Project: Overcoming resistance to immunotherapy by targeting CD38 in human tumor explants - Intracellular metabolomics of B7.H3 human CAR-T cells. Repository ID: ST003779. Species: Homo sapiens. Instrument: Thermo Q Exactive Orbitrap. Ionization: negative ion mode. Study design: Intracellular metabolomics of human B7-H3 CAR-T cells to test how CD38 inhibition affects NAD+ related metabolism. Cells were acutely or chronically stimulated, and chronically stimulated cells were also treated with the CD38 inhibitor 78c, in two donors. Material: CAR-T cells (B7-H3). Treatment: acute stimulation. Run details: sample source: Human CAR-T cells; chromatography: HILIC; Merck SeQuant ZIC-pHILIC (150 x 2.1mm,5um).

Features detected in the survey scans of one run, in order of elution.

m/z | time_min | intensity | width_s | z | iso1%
189.041 | 1.57 | 1.6e5 | 5 | - | -
147.031 | 1.57 | 1.6e5 | 7 | - | -
273.110 | 1.57 | 1.6e5 | 9 | - | -
84.020 | 1.57 | 1.5e5 | 7 | - | -
114.019 | 1.57 | 1.5e5 | 14 | - | -
146.047 | 1.57 | 1.5e5 | 6 | - | -
883.537 | 1.59 | 9.4e5 | 10 | 1 | 46
746.514 | 1.59 | 8.3e5 | 13 | 1 | 59
774.545 | 1.59 | 5.8e5 | 13 | - | -
773.536 | 1.59 | 5.1e5 | 9 | - | -
772.530 | 1.59 | 3.7e5 | 13 | - | -
834.530 | 1.59 | 3.4e5 | 12 | 1 | 68
836.548 | 1.59 | 2.7e5 | 13 | 1 | 49
909.551 | 1.59 | 2.7e5 | 9 | 1 | 46
786.532 | 1.59 | 2.6e5 | 12 | 1 | 60
810.531 | 1.59 | 2.4e5 | 10 | 1 | 42
745.504 | 1.59 | 2.3e5 | 9 | - | -
812.546 | 1.59 | 2.3e5 | 16 | 1 | 54
465.304 | 1.59 | 2.2e5 | 12 | - | -
850.564 | 1.59 | 1.6e5 | 14 | - | -
857.522 | 1.59 | 1.5e5 | 12 | 1 | 68
819.520 | 1.59 | 1.5e5 | 10 | - | -
748.531 | 1.61 | 1.1e6 | 16 | 1 | 56
788.549 | 1.61 | 5.2e5 | 12 | 1 | 54
861.553 | 1.61 | 5.2e5 | 10 | 1 | 57
766.542 | 1.61 | 4.3e5 | 16 | 1 | 57
751.551 | 1.61 | 3.7e5 | 19 | 1 | 40
865.506 | 1.61 | 2.9e5 | 9 | 1 | 52
894.588 | 1.61 | 2.7e5 | 19 | 1 | 50
764.527 | 1.61 | 2.2e5 | 15 | 1 | 62
892.573 | 1.61 | 2.1e5 | 14 | 1 | 42
859.537 | 1.61 | 2.0e5 | 13 | 1 | 76
832.608 | 1.61 | 1.8e5 | 15 | - | -
846.590 | 1.63 | 1.1e6 | 18 | 1 | 53
722.514 | 1.63 | 1.0e6 | 16 | 1 | 49
868.573 | 1.63 | 8.3e5 | 16 | 1 | 45
842.558 | 1.63 | 5.8e5 | 15 | 1 | 47
818.557 | 1.63 | 5.7e5 | 17 | 1 | 46
826.562 | 1.63 | 4.6e5 | 13 | 1 | 54
844.574 | 1.63 | 4.3e5 | 15 | 1 | 43
